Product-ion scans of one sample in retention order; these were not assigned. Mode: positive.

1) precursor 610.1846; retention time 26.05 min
| Ion m/z | intensity |
| ---: | ---: |
| 610.184 | 685 |
| 355.070 | 1000 |
| 299.062 | 329 |
| 285.010 | 414 |
| 281.052 | 482 |
| 266.999 | 596 |
| 221.085 | 686 |
| 149.045 | 359 |
| 147.066 | 429 |
| 73.047 | 819 |

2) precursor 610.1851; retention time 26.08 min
| Ion m/z | intensity |
| ---: | ---: |
| 610.185 | 724 |
| 355.071 | 1000 |
| 299.063 | 319 |
| 285.010 | 392 |
| 281.052 | 470 |
| 267.000 | 563 |
| 221.085 | 649 |
| 149.045 | 330 |
| 147.066 | 425 |
| 73.047 | 850 |

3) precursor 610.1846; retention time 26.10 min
| Ion m/z | intensity |
| ---: | ---: |
| 610.183 | 749 |
| 355.070 | 1000 |
| 299.061 | 336 |
| 285.010 | 418 |
| 281.051 | 470 |
| 266.999 | 622 |
| 221.084 | 679 |
| 149.045 | 328 |
| 147.066 | 451 |
| 73.047 | 869 |

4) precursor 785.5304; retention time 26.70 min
| Ion m/z | intensity |
| ---: | ---: |
| 785.529 | 432 |
| 591.532 | 47 |
| 195.003 | 1000 |
| 109.102 | 32 |

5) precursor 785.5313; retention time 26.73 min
| Ion m/z | intensity |
| ---: | ---: |
| 785.529 | 424 |
| 196.007 | 44 |
| 195.003 | 1000 |
| 176.992 | 36 |
| 95.086 | 38 |

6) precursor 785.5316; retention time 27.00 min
| Ion m/z | intensity |
| ---: | ---: |
| 785.531 | 418 |
| 195.003 | 1000 |

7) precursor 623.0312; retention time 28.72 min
| Ion m/z | intensity |
| ---: | ---: |
| 623.030 | 1000 |
| 540.008 | 843 |
| 477.992 | 430 |
| 455.984 | 400 |
| 413.976 | 356 |
| 393.971 | 475 |

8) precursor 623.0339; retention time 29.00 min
| Ion m/z | intensity |
| ---: | ---: |
| 623.034 | 1000 |
| 558.017 | 427 |
| 540.004 | 748 |
| 477.987 | 304 |
| 475.992 | 376 |
| 455.986 | 318 |
| 415.971 | 353 |
| 393.969 | 443 |

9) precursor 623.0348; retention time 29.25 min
| Ion m/z | intensity |
| ---: | ---: |
| 623.031 | 1000 |
| 540.004 | 916 |
| 475.994 | 452 |
| 331.952 | 373 |

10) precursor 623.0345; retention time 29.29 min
| Ion m/z | intensity |
| ---: | ---: |
| 623.032 | 1000 |
| 558.016 | 342 |
| 540.007 | 796 |
| 477.990 | 454 |
| 393.972 | 430 |

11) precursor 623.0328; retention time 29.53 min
| Ion m/z | intensity |
| ---: | ---: |
| 623.032 | 1000 |
| 558.017 | 307 |
| 540.008 | 792 |
| 477.990 | 455 |
| 475.999 | 343 |
| 393.971 | 511 |
| 331.955 | 359 |

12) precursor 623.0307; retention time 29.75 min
| Ion m/z | intensity |
| ---: | ---: |
| 623.029 | 1000 |
| 558.018 | 426 |
| 540.006 | 958 |
| 477.990 | 652 |
| 415.975 | 395 |
| 393.971 | 537 |

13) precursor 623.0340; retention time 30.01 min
| Ion m/z | intensity |
| ---: | ---: |
| 623.031 | 1000 |
| 540.006 | 815 |
| 477.989 | 444 |
| 475.993 | 371 |
| 413.975 | 452 |
| 393.970 | 455 |

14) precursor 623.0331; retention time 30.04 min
| Ion m/z | intensity |
| ---: | ---: |
| 623.032 | 1000 |
| 540.007 | 737 |
| 393.970 | 383 |
| 331.954 | 252 |

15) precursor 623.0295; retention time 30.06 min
| Ion m/z | intensity |
| ---: | ---: |
| 623.033 | 1000 |
| 540.002 | 772 |
| 477.989 | 400 |
| 475.992 | 324 |
| 413.977 | 314 |
| 393.971 | 427 |

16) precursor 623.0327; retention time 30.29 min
| Ion m/z | intensity |
| ---: | ---: |
| 623.032 | 1000 |
| 540.004 | 806 |
| 477.987 | 661 |
| 455.984 | 373 |
| 393.969 | 342 |

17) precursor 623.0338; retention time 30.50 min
| Ion m/z | intensity |
| ---: | ---: |
| 623.030 | 1000 |
| 558.016 | 451 |
| 540.005 | 959 |
| 475.996 | 430 |
| 455.987 | 455 |
| 413.976 | 429 |
| 351.957 | 368 |

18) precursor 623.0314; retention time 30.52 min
| Ion m/z | intensity |
| ---: | ---: |
| 623.032 | 915 |
| 558.022 | 517 |
| 540.005 | 1000 |
| 477.992 | 508 |
| 393.969 | 453 |

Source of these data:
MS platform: impact
Run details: run type: blank
Project: Burkholderia trimethoprim LB
Tags: Burkholderia, Trimethoprim
